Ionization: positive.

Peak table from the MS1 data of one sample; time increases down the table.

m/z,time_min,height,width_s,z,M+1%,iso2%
549.517,15.46,3.9e1,7,-,-,-
493.449,15.46,1.7e1,4,-,-,-
512.509,15.47,5.9e1,22,1,46,-
572.507,15.47,4.5e1,17,-,-,-
583.596,15.47,2.7e1,7,-,-,-
325.259,15.47,2.2e1,4,-,-,-
226.943,15.47,2.0e1,7,-,-,-
636.629,15.47,6.3e1,17,-,-,-
616.574,15.47,5.9e1,6,-,-,-
593.577,15.47,4.3e1,8,-,-,-
383.267,15.47,4.1e1,5,-,-,-
628.565,15.47,3.5e1,5,-,-,-
527.530,15.47,2.5e1,4,-,-,-
675.653,15.47,2.4e1,5,-,-,-
678.566,15.47,1.2e1,4,-,-,-
600.541,15.48,4.6e1,16,-,-,-
647.622,15.48,3.3e1,8,-,-,-
584.612,15.48,2.9e1,4,-,-,-
514.517,15.48,2.4e1,3,-,-,-
662.656,15.49,5.6e1,3,-,-,-
638.645,15.49,4.3e1,3,-,-,-
649.647,15.49,3.8e1,6,-,-,-
138.980,15.49,3.1e1,5,-,-,-
637.618,15.49,2.8e1,3,-,-,-
680.691,15.49,2.8e1,6,-,-,-
684.620,15.49,2.7e1,8,-,-,-
504.451,15.49,2.6e1,7,-,-,-
778.536,15.49,2.3e1,10,-,-,-
496.477,15.50,6.4e1,8,-,-,-
583.576,15.50,3.6e1,5,-,-,-
692.699,15.50,2.4e1,5,-,-,-
464.419,15.50,2.1e1,6,-,-,-
599.523,15.50,2.0e1,4,-,-,-
709.628,15.50,1.7e1,4,-,-,-
111.964,15.50,1.6e1,3,-,-,-
632.607,15.51,6.3e1,5,-,-,-
610.613,15.51,6.1e1,25,-,-,-
506.474,15.51,3.7e1,3,-,-,-
511.498,15.51,3.4e1,14,-,-,-
730.716,15.51,2.1e1,8,-,-,-
676.660,15.52,4.6e1,7,1,68,-
714.675,15.52,2.5e1,3,-,-,-
494.808,15.52,1.9e1,5,-,-,-
101.962,15.52,1.9e1,8,-,-,-
481.463,15.52,1.4e1,4,-,-,-
713.673,15.52,1.3e1,9,-,-,-
223.989,15.53,4.4e1,4,-,-,-
644.599,15.53,4.3e1,3,-,-,-
603.557,15.53,4.1e1,9,-,-,-
523.499,15.53,3.9e1,15,-,-,-
645.618,15.53,3.1e1,6,-,-,-
700.654,15.53,3.0e1,5,-,-,-
499.498,15.53,1.8e1,4,-,-,-
708.730,15.53,1.6e1,5,-,-,-
178.991,15.53,1.1e1,5,-,-,-
549.513,15.53,4.5e1,11,-,-,-
674.653,15.53,4.4e1,6,-,-,-
656.595,15.53,3.5e1,3,-,-,-
535.497,15.53,3.4e1,6,-,-,-
633.619,15.53,3.4e1,5,-,-,-
146.985,15.53,2.5e1,4,-,-,-
616.557,15.54,6.8e1,5,-,-,-
646.621,15.54,6.4e1,7,-,-,-
520.478,15.54,6.3e1,11,-,-,-
581.569,15.54,4.1e1,9,-,-,-
589.549,15.54,3.9e1,5,-,-,-
558.498,15.54,3.5e1,5,-,-,-
413.265,15.54,3.0e1,5,-,-,-
802.542,15.54,2.5e1,8,-,-,-
454.433,15.54,2.0e1,3,-,-,-
742.694,15.54,1.9e1,4,-,-,-
696.629,15.54,1.8e1,6,-,-,-
712.668,15.54,1.8e1,3,-,-,-
669.590,15.54,1.4e1,4,-,-,-
779.540,15.54,1.4e1,3,-,-,-
794.569,15.55,7.4e1,9,1,68,-
650.641,15.55,6.2e1,11,-,-,-
483.461,15.55,2.3e1,6,-,-,-
470.475,15.55,2.0e1,5,-,-,-
117.961,15.55,1.9e1,9,-,-,-
113.514,15.55,1.2e1,5,-,-,-
102.079,15.55,1.1e1,5,-,-,-
144.978,15.56,6.3e1,6,-,-,-
520.479,15.56,5.7e1,16,-,-,-
555.567,15.56,3.5e1,11,-,-,-
635.610,15.56,3.3e1,8,-,-,-
686.640,15.56,3.0e1,6,-,-,-
682.637,15.56,2.7e1,5,-,-,-
138.971,15.56,2.6e1,5,-,-,-
486.484,15.56,2.3e1,10,-,-,-
720.720,15.56,1.9e1,3,-,-,-
588.542,15.57,7.2e1,24,-,-,-
591.561,15.57,5.1e1,16,-,-,-
115.962,15.57,3.4e1,10,-,-,-
478.429,15.57,2.7e1,6,-,-,-
547.504,15.57,2.6e1,4,-,-,-
659.639,15.57,2.6e1,5,-,-,-
507.469,15.57,2.0e1,9,-,-,-
765.452,15.57,1.9e1,6,-,-,-
579.552,15.58,5.5e1,3,-,-,-
666.670,15.58,4.4e1,6,-,-,-
223.984,15.58,3.9e1,3,-,-,-
733.436,15.58,3.1e1,4,-,-,-
675.676,15.58,2.1e1,4,-,-,-
725.403,15.58,1.9e1,3,-,-,-
443.318,15.58,1.9e1,8,-,-,-
744.714,15.58,1.8e1,7,-,-,-
505.441,15.58,1.5e1,7,-,-,-
733.726,15.58,1.1e1,9,-,-,-
582.591,15.58,7.0e1,4,-,-,-
157.083,15.58,6.2e1,14,-,-,-
593.572,15.58,5.5e1,4,-,-,-
145.952,15.58,4.9e1,4,-,-,-
628.578,15.58,4.2e1,7,-,-,-
649.632,15.58,3.6e1,4,-,-,-
103.958,15.58,2.2e1,7,-,-,-
136.018,15.58,1.3e1,8,-,-,-
721.737,15.58,1.3e1,4,-,-,-
574.527,15.59,7.2e1,10,-,-,-
243.882,15.59,3.8e1,8,-,-,-
867.512,15.59,3.2e1,10,-,-,-
456.446,15.59,2.4e1,10,-,-,-
796.570,15.59,1.6e1,9,-,-,-
774.537,15.59,1.6e1,4,-,-,-
724.654,15.59,1.5e1,7,-,-,-
616.568,15.60,6.9e1,4,-,-,-
608.608,15.60,6.7e1,3,-,-,-
598.623,15.60,2.9e1,4,-,-,-
521.479,15.60,2.6e1,4,-,-,-
624.634,15.61,6.0e1,9,-,-,-
546.488,15.61,5.7e1,7,-,-,-
384.347,15.61,5.6e1,3,-,-,-
638.639,15.61,5.3e1,6,-,-,-
676.670,15.61,5.0e1,7,-,-,-
541.541,15.61,4.1e1,7,-,-,-
527.534,15.61,3.2e1,5,-,-,-
714.676,15.61,2.5e1,5,-,-,-
629.574,15.61,2.4e1,8,-,-,-
531.438,15.61,2.0e1,6,-,-,-
245.883,15.61,2.0e1,2,-,-,-
758.548,15.61,1.6e1,5,-,-,-
129.987,15.61,1.1e1,6,-,-,-
660.640,15.62,6.2e1,11,-,-,-
577.535,15.62,4.6e1,4,-,-,-
609.606,15.62,4.4e1,7,-,-,-
589.537,15.62,4.1e1,3,-,-,-
158.963,15.62,2.9e1,15,-,-,-
440.427,15.62,1.3e1,4,-,-,-
563.523,15.63,5.9e1,5,-,-,-
339.341,15.63,4.5e1,4,-,-,-
101.505,15.63,3.6e1,9,-,-,-
504.452,15.63,2.5e1,6,-,-,-
602.562,15.64,6.5e1,8,-,-,-
141.982,15.64,6.0e1,18,-,-,-
496.485,15.64,5.6e1,6,-,-,-
551.532,15.64,5.1e1,11,-,-,-
494.464,15.64,5.0e1,13,-,-,-
633.605,15.64,3.8e1,2,-,-,-
513.516,15.64,2.5e1,6,-,-,-
693.691,15.64,1.8e1,4,-,-,-
584.582,15.64,5.4e1,5,-,-,-
506.465,15.64,4.2e1,6,-,-,-
601.538,15.64,2.8e1,6,-,-,-
499.500,15.64,1.9e1,3,-,-,-
485.492,15.64,1.6e1,6,-,-,-
539.526,15.65,5.8e1,15,-,-,-
626.632,15.65,3.9e1,6,-,-,-
509.486,15.65,3.0e1,6,-,-,-
143.067,15.65,2.7e1,13,-,-,-
547.495,15.65,2.6e1,10,-,-,-
645.604,15.65,2.6e1,8,-,-,-
868.504,15.65,1.3e1,4,-,-,-
674.647,15.66,4.9e1,8,-,-,-
575.523,15.66,4.5e1,4,-,-,-
688.660,15.66,3.7e1,9,-,-,-
223.984,15.66,3.7e1,15,-,-,-
758.576,15.66,2.4e1,3,-,-,-
545.482,15.66,2.2e1,4,-,-,-
141.954,15.66,2.2e1,5,-,-,-
963.580,15.67,4.8e1,7,-,-,-
641.557,15.67,1.8e1,6,-,-,-
464.421,15.67,1.8e1,3,-,-,-
526.527,15.68,7.3e1,24,-,-,-
182.960,15.68,5.0e1,13,-,-,-
145.954,15.68,4.2e1,10,-,-,-
623.619,15.68,4.1e1,5,-,-,-
146.981,15.68,3.6e1,15,-,-,-
506.475,15.68,3.3e1,5,-,-,-
480.451,15.68,3.3e1,6,-,-,-
103.954,15.68,2.6e1,5,-,-,-
706.711,15.68,2.2e1,6,-,-,-
101.009,15.68,2.1e1,8,-,-,-
624.623,15.69,6.8e1,8,-,-,-
508.485,15.69,5.9e1,14,-,-,-
595.601,15.69,4.3e1,4,-,-,-
686.648,15.69,3.8e1,5,-,-,-
408.341,15.69,3.0e1,6,-,-,-
698.646,15.69,2.9e1,5,-,-,-
611.629,15.69,2.8e1,3,-,-,-
778.546,15.69,1.9e1,5,-,-,-
